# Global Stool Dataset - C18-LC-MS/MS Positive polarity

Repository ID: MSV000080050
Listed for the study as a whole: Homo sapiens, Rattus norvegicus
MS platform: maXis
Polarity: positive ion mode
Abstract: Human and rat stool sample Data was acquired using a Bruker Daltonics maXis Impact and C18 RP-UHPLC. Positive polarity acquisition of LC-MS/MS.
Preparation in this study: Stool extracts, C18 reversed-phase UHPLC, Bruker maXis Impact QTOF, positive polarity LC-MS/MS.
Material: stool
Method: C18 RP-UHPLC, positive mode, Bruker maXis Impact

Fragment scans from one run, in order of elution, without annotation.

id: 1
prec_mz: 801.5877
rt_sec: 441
mz: [374.2763,373.2733,357.2744,356.2661,355.2631,337.2527]
intensity: [10,36,8,25,100,5]

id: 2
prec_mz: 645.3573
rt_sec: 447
mz: [628.3471,627.3401,611.3417,610.3400,609.3347,591.3207,340.2710,339.2675,322.2580,321.2578,273.0693,272.0778,271.0747,265.1932,257.1906,254.0479,239.1795,229.1602,226.0679,225.1621,225.0682,215.1807,210.0391,209.0449,208.0428,201.1637,183.0291,182.0266,177.1266,175.1474,166.0321,141.0172,140.0161]
intensity: [7,8,6,16,34,6,9,27,6,25,5,11,100,5,4,16,4,5,8,5,26,5,5,5,53,6,5,51,6,5,5,5,16]

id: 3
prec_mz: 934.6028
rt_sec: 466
mz: [545.3302,544.3257,527.3191,526.3174,509.3103,508.3051,506.3318,492.3007,491.2972,490.2952,338.2554,337.2521,319.2409]
intensity: [11,26,10,25,14,46,4,7,37,100,6,29,6]

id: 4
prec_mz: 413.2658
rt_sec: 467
mz: [413.2623,411.2198,395.2246,369.2595,357.2795,356.2661,337.2502,268.1361,261.1848,256.1328,249.1828,244.0472,235.1494,221.1529,215.1758,197.1295,177.1284,175.1499,174.1339,171.1201,167.1444,161.1287,160.1269,157.1028,149.1329,147.1142,145.1048,143.0858,137.0958,135.1170,133.1024,121.1034,120.0790,119.0842,109.0987,105.0698]
intensity: [100,30,10,12,35,19,10,11,13,11,20,12,13,15,19,10,13,31,14,16,11,27,11,14,14,13,12,14,11,26,11,15,10,11,27,24]

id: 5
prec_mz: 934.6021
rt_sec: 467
mz: [545.3325,544.3262,527.3229,526.3156,509.3072,508.3054,506.3269,492.3021,491.2973,490.2940,338.2563,337.2519,319.2410,227.1410]
intensity: [8,30,7,27,16,44,5,8,33,100,7,31,5,6]

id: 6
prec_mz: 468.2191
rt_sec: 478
mz: [396.3067,386.1395,384.1815,356.2779,356.1391,355.2569,330.0725,314.0869,297.1888,287.1931,286.1912,285.2415,272.1665,271.1678,267.1751,261.1869,257.1534,244.1430,243.1353,230.1301,229.1214,217.1241,215.1033,204.1136,199.1481,190.0973,189.0909,188.0786,182.0661,182.0252,173.0581,171.1148,162.0658,148.0492,140.0154,135.1156]
intensity: [13,13,13,14,16,16,16,13,29,16,59,15,22,51,20,15,25,21,44,21,20,19,32,47,15,13,15,14,15,22,30,15,14,18,100,14]

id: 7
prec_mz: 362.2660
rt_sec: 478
mz: [362.2663,360.2519,342.2083,339.2223,325.1843,324.2264,314.8604,302.1595,301.1465,294.1352,291.1599,285.8861,271.1043,257.1421,255.1062,231.1370,222.0918,221.1183,213.0535,212.0908,210.8912,210.0952,206.1152,203.1439,200.1266,193.1246,188.0951,187.0769,184.9785,178.0932,173.1961,147.1245,133.1027,123.0603,100.0736,97.0015]
intensity: [100,23,19,15,11,11,11,14,14,13,12,12,11,17,19,17,10,11,10,12,12,14,13,13,12,18,11,20,12,10,11,13,12,13,11,11]

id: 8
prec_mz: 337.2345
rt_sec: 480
mz: [337.2357,296.1466,293.1372,292.1341,284.1076,274.1156,273.1226,270.1153,268.8818,244.0346,235.1249,230.1488,228.9903,223.0912,222.1184,219.0629,213.0559,210.1241,208.1378,204.0571,199.1313,198.0903,195.0887,191.0783,179.0149,175.0215,163.1238,157.9859,157.1002,147.0491,142.0407,139.1484,137.0461,133.1119,121.1012,71.9741]
intensity: [100,12,10,12,13,11,11,12,11,10,15,13,15,10,12,11,15,12,11,15,15,12,14,14,16,11,11,10,13,11,10,13,12,17,14,13]

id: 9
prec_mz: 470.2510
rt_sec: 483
mz: [453.4177,453.3479,413.2650,357.2752,357.0945,356.2639,355.2646,301.1552,299.2035,298.2388,286.2444,285.2427,285.1822,278.1555,271.1695,265.1757,257.1586,241.1617,217.1215,211.2030,208.0422,204.1110,201.0944,185.1310,180.1418,173.0550,155.0112,152.1129,144.0278,141.0227,140.0192,137.0625,135.1191,130.9946,98.9837,95.0834]
intensity: [8,12,11,8,8,12,8,9,10,15,37,100,17,8,25,9,12,9,9,10,9,13,8,12,9,12,26,9,8,12,17,8,13,8,23,13]

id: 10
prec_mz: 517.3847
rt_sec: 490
mz: [517.3853,515.3737,514.3509,514.3170,488.3741,487.3708,472.4221,467.2628,462.9394,450.2619,449.2585,434.2641,432.2508,431.2464,413.2403,411.7483,395.2825,362.6619,327.1938,299.1980,286.1912,261.1901,247.1809,219.1011,218.1753,217.1225,215.1779,205.0863,182.0247,165.1254,155.0119,132.0910,128.0732,127.0383,126.0930,110.0709]
intensity: [100,17,7,7,12,19,5,7,6,19,36,5,15,19,10,5,5,5,6,10,12,6,5,5,5,5,5,5,7,5,5,6,8,6,5,5]

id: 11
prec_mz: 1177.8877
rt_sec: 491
mz: [786.5960,785.5943,749.5716,393.2999,376.2926,375.2906,359.2854,358.2846,357.9027,357.2841,340.2713,339.2683,275.1999,243.2100,215.1789,195.1375,175.1478]
intensity: [9,18,5,13,20,60,21,100,15,100,5,25,5,4,5,5,4]

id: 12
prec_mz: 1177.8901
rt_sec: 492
mz: [786.5964,785.5942,749.5716,394.3031,393.2997,376.2929,375.2908,359.2854,358.2848,357.9058,357.8550,357.2841,340.2711,339.2680,321.2571,275.2003,247.1685,243.2105,229.1944,221.1530,215.1790,195.1374,189.1634,181.1216,175.1475]
intensity: [9,21,6,4,15,24,68,29,100,29,6,100,7,33,5,7,5,7,5,4,7,6,5,5,5]

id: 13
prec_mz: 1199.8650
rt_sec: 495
mz: [433.2917,417.2870,416.2847,415.2823,357.2780]
intensity: [13,4,24,100,9]

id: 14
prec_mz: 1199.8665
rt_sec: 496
mz: [433.2916,416.2849,415.2823,357.2778]
intensity: [13,25,100,9]

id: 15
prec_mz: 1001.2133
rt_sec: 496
mz: [841.5481,806.5323,805.5271,788.5198,787.5175,450.2609,449.2556,433.2904,431.2472,416.2848,415.2813,358.2807,357.2782]
intensity: [5,9,16,6,10,4,12,7,5,9,43,24,100]

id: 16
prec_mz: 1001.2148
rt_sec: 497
mz: [842.5495,841.5465,823.5373,806.5312,805.5256,788.5209,787.5170,449.2564,433.2910,431.2480,416.2857,415.2814,358.2816,357.2785]
intensity: [5,7,5,8,14,5,9,13,6,4,8,37,26,100]

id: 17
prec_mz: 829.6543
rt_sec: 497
mz: [419.3522,403.3484,402.3443,401.3412,384.3327,383.3297,365.3189,358.2816,357.2785,299.2567,257.2243,243.2088,229.1939,215.1797,203.1795,201.1634,161.1316]
intensity: [12,4,33,100,6,21,5,5,22,6,5,5,4,6,5,7,5]

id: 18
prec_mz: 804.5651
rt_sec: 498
mz: [788.5241,787.5162,467.2681,450.2598,449.2566,433.2913,431.2466,416.2838,415.2810,373.2727,358.2816,357.2787,356.2674,355.2627]
intensity: [4,5,5,8,28,14,10,16,100,5,24,82,4,14]

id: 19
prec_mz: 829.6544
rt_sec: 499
mz: [419.3518,402.3441,401.3414,384.3333,383.3305,365.3174,358.2820,357.2786,243.2089]
intensity: [11,25,100,5,18,4,5,23,4]

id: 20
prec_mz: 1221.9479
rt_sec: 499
mz: [438.3641,437.3620,420.3556,419.3512,403.3470,402.3434,401.3410,384.3332,383.3302,375.2884,365.3192,358.2823,357.2780]
intensity: [6,16,10,42,4,36,100,10,27,7,6,17,60]

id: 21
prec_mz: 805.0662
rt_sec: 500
mz: [787.5157,467.2667,450.2592,449.2575,433.2912,431.2451,416.2835,415.2817,358.2803,357.2783,356.2679,355.2630,247.1673]
intensity: [5,5,6,19,16,8,14,100,22,65,4,9,4]

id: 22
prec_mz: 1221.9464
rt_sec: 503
mz: [829.6512,437.3623,420.3547,419.3500,415.2788,402.3438,401.3396,384.3333,383.3293,376.2917,375.2885,365.3201,358.2807,357.2783,339.2697]
intensity: [5,12,7,23,4,21,66,23,70,5,7,8,20,100,4]

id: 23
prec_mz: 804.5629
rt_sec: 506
mz: [787.5211,467.2701,450.2604,449.2569,447.2385,433.2902,432.2511,431.2457,429.2306,416.2834,415.2801,414.2684,413.2655,373.2740,358.2819,357.2789,356.2668,355.2638,161.1315]
intensity: [4,5,5,22,12,18,5,10,7,13,94,29,100,9,28,80,9,11,5]

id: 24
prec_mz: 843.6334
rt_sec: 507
mz: [449.2560,416.3230,415.3187,413.3040,399.3158,398.3133,397.3091,396.2989,395.2937,383.3287,379.2971,365.3167,357.2777,355.2611]
intensity: [7,21,50,8,4,23,100,7,9,10,4,7,13,5]

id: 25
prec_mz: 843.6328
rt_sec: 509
mz: [416.3211,415.3192,414.3074,413.3032,399.3162,398.3117,397.3094,395.2930,379.3011,357.2784,355.2612,255.2111,159.1156]
intensity: [18,55,5,9,5,34,100,12,6,8,7,5,5]

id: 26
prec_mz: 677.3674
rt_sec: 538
mz: [677.3713,675.3621,654.3286,615.9158,608.2197,602.2977,554.2296,515.3207,507.2190,485.9234,467.8235,452.2162,450.6873,446.2674,419.6552,412.2931,373.2018,357.2541,354.1126,350.1567,349.1479,343.1646,341.1493,327.1896,325.1628,308.2888,302.1838,263.2437,256.0437,223.1586,204.1026,195.9866,180.0990,148.0463,116.0646,112.1136]
intensity: [100,6,5,5,5,5,5,7,8,6,5,6,5,5,5,5,5,5,5,5,5,6,6,5,6,5,6,5,5,6,6,5,6,5,5,5]

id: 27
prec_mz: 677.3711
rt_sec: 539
mz: [677.3713,556.1378,515.3201,494.3019,491.2353,471.7876,437.6965,414.4711,384.1620,383.1598,368.1906,349.1345,345.1443,315.1673,300.2898,299.2023,299.1406,289.0710,273.1259,272.1234,268.2239,249.0533,235.1127,231.1431,218.0902,212.9834,194.9305,192.0991,187.1465,184.0704,184.0470,155.0717,147.1164,136.9158,135.0799,127.0368]
intensity: [100,8,14,9,10,8,9,8,12,9,9,13,15,8,8,10,17,16,9,10,8,9,14,9,9,8,9,20,8,13,9,9,8,9,9,8]

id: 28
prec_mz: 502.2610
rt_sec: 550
mz: [502.2595,500.3853,499.3706,484.7411,472.1151,432.2771,414.2700,413.2646,407.1872,382.1758,355.2559,342.2626,342.1486,337.2118,319.2172,313.2734,301.1549,299.2573,298.9170,293.0556,291.2447,278.1553,254.9919,208.0942,198.1939,197.0790,195.0069,188.0217,186.0728,179.1186,173.9136,171.1227,166.0923,151.0800,135.1169,113.9670]
intensity: [100,20,28,12,11,12,24,70,11,12,11,14,11,17,11,21,11,11,11,11,11,15,13,12,11,15,19,11,11,13,11,11,11,11,11,11]

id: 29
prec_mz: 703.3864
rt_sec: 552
mz: [703.3873,647.3104,640.2244,621.3045,587.4097,566.9951,565.2897,564.2863,546.2212,542.3303,541.3333,508.1931,496.1067,495.0229,492.2182,466.7106,420.7023,396.7224,375.2844,373.2079,344.1406,334.1911,326.0616,299.1410,279.1474,273.1161,265.1596,259.0230,233.1722,228.0528,222.1154,212.0388,190.1452,157.0455,148.0898,80.1039]
intensity: [100,4,2,2,2,2,2,2,2,3,9,2,3,2,2,3,2,3,3,2,3,2,3,2,3,2,2,2,2,2,4,2,2,2,2,2]

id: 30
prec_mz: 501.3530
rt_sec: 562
mz: [501.3543,499.3719,499.3234,455.3621,450.2146,445.2682,429.7278,428.3156,426.8195,425.3137,415.3094,413.3069,403.1506,401.1410,331.2180,314.2713,313.2691,313.2081,265.2534,250.1178,234.9908,231.1128,229.1257,226.8147,218.1988,207.1152,205.1632,195.0054,191.1442,191.1167,189.0531,184.9893,167.1083,148.1188,145.0145,104.1042]
intensity: [98,100,16,11,13,34,11,10,13,10,10,10,18,12,10,11,17,11,11,12,11,11,13,11,10,14,14,10,13,11,16,10,10,10,10,10]

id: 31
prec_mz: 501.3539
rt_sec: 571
mz: [501.3524,499.3738,498.3555,481.3552,469.3370,455.3028,443.2493,439.1949,437.1875,419.1653,414.1396,403.1581,375.1804,345.1997,321.2269,312.1399,303.1589,299.1977,283.0933,282.1343,281.1602,267.1344,247.1590,245.2938,245.0778,239.0548,217.9434,207.1639,205.1518,204.0048,199.1044,190.1014,183.1017,169.0824,156.0805,155.0095]
intensity: [100,41,8,6,6,5,7,6,8,9,6,5,9,6,5,8,7,5,6,6,6,6,6,5,5,6,6,5,6,5,6,5,7,6,6,6]

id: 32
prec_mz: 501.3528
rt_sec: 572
mz: [501.3494,499.3721,498.3586,492.0157,471.2005,443.2518,439.6826,439.3284,438.1959,438.1366,437.1433,436.2383,429.3532,389.1711,355.1984,349.0848,347.0934,327.1933,326.3050,320.1628,260.1965,240.1010,219.0950,217.1198,211.1439,207.0696,205.0011,195.0056,177.1238,168.0012,165.0999,164.0341,159.1148,146.0217,109.0639,102.9757]
intensity: [81,100,14,14,17,23,16,13,14,14,18,15,15,29,13,13,13,19,15,13,13,20,14,13,13,15,14,13,16,15,15,14,17,15,14,17]

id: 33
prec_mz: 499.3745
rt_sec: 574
mz: [499.3737,497.3705,497.3225,481.3691,469.3634,453.2611,443.2571,436.2467,425.3264,419.1748,413.2747,405.1884,386.6715,375.9665,368.2480,367.1770,364.7130,364.4511,364.1700,359.1617,357.2242,327.1985,313.2794,286.1620,229.1590,222.1127,216.0754,201.1375,184.0798,166.0515,147.1094,135.0800,133.1074,110.0751,105.0699,104.1144]
intensity: [100,15,20,8,14,8,11,9,10,11,8,8,9,9,8,8,9,9,8,11,8,9,11,10,10,8,9,9,10,8,8,8,8,8,13,8]

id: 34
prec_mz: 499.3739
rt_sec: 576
mz: [499.3760,497.3270,482.2062,480.3747,456.3894,448.9041,433.1507,421.2000,415.3177,377.1930,361.0928,356.4393,353.1804,351.1902,337.2012,331.1494,325.1721,314.0530,307.2636,301.2033,293.2020,292.2633,279.2281,279.1541,255.1476,220.0909,220.0673,218.9894,184.0741,168.0630,165.0948,149.1287,140.0103,133.0661,123.1133,120.0776]
intensity: [75,100,10,11,10,10,10,10,10,12,11,12,11,12,15,10,10,12,12,11,10,10,10,21,12,11,14,10,29,10,10,11,11,10,10,10]

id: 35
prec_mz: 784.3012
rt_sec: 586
mz: [585.2648,584.2619,499.1727,498.1662,481.1579,480.1581,470.1597,469.1609,468.1592,300.1404,299.1388,297.1230,287.1338,286.1302]
intensity: [16,45,5,15,7,14,4,9,26,20,100,4,10,39]

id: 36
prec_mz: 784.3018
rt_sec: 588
mz: [586.2672,585.2686,584.2635,498.1689,481.1617,480.1580,469.1584,468.1574,300.1408,299.1380,287.1349,286.1308]
intensity: [6,17,40,12,4,12,11,26,23,100,12,41]

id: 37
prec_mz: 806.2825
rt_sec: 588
mz: [806.2834,750.9681,675.2075,657.3068,625.2437,620.2549,590.8741,589.2904,581.2374,531.3147,522.1486,521.1530,520.1509,509.3209,509.1538,508.1498,504.7243,491.1827,488.1609,436.7035,425.3304,425.1747,424.7240,421.9633,381.3157,377.2472,355.2096,353.1798,331.1351,311.2309,309.1252,299.1438,270.1384,201.0952,180.1391,107.0884]
intensity: [64,8,7,8,12,8,7,9,10,9,9,24,100,9,16,89,9,9,8,8,7,7,9,8,7,9,9,9,8,8,13,8,8,9,8,7]

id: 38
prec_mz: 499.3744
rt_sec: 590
mz: [499.3764,497.3633,470.3682,469.3633,463.6670,439.4159,438.2750,421.8326,421.3184,391.1755,367.1843,354.1053,327.2892,297.2321,293.0455,286.0445,281.0670,280.1048,256.9352,254.1611,239.1410,233.0750,213.0763,186.0290,185.0733,164.1639,161.1346,159.1174,157.1016,153.1271,147.0805,135.1170,132.0112,110.0772,104.1088,83.9727]
intensity: [100,14,17,20,11,12,10,11,11,10,10,12,15,10,10,10,10,12,11,12,10,11,10,12,10,10,10,11,12,10,10,10,10,11,10,10]

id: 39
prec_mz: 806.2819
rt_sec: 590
mz: [806.2817,701.3324,545.2000,542.6224,525.2202,522.1498,521.1520,520.1520,510.1459,509.1456,508.1487,491.4250,491.2796,418.1461,415.0991,391.2345,386.2299,371.1674,367.2493,365.8603,359.6930,321.1150,310.1205,295.1078,290.3398,278.1353,262.0808,252.0992,244.1652,231.1462,231.0374,221.1007,203.1695,133.0707,120.0885,117.0818]
intensity: [55,12,10,15,12,12,24,100,18,33,44,13,13,11,11,12,12,13,12,15,10,10,11,11,12,10,11,12,11,15,12,10,10,11,10,10]

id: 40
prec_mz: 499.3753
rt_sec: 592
mz: [499.3721,497.3574,470.7433,469.3685,466.2776,405.7127,397.2969,375.1898,360.2172,350.3040,327.2889,324.2137,319.1925,314.2859,313.2708,313.0784,291.1058,277.1188,275.1501,268.8788,258.1441,247.2717,247.0123,236.1411,222.0564,221.1539,209.1083,203.0789,201.1713,193.1254,185.1355,184.0664,167.1059,155.0071,139.0852,116.0005]
intensity: [100,12,5,15,7,5,6,6,5,6,8,7,5,9,5,6,6,6,8,6,7,5,5,6,5,6,5,6,6,7,5,7,6,9,5,5]
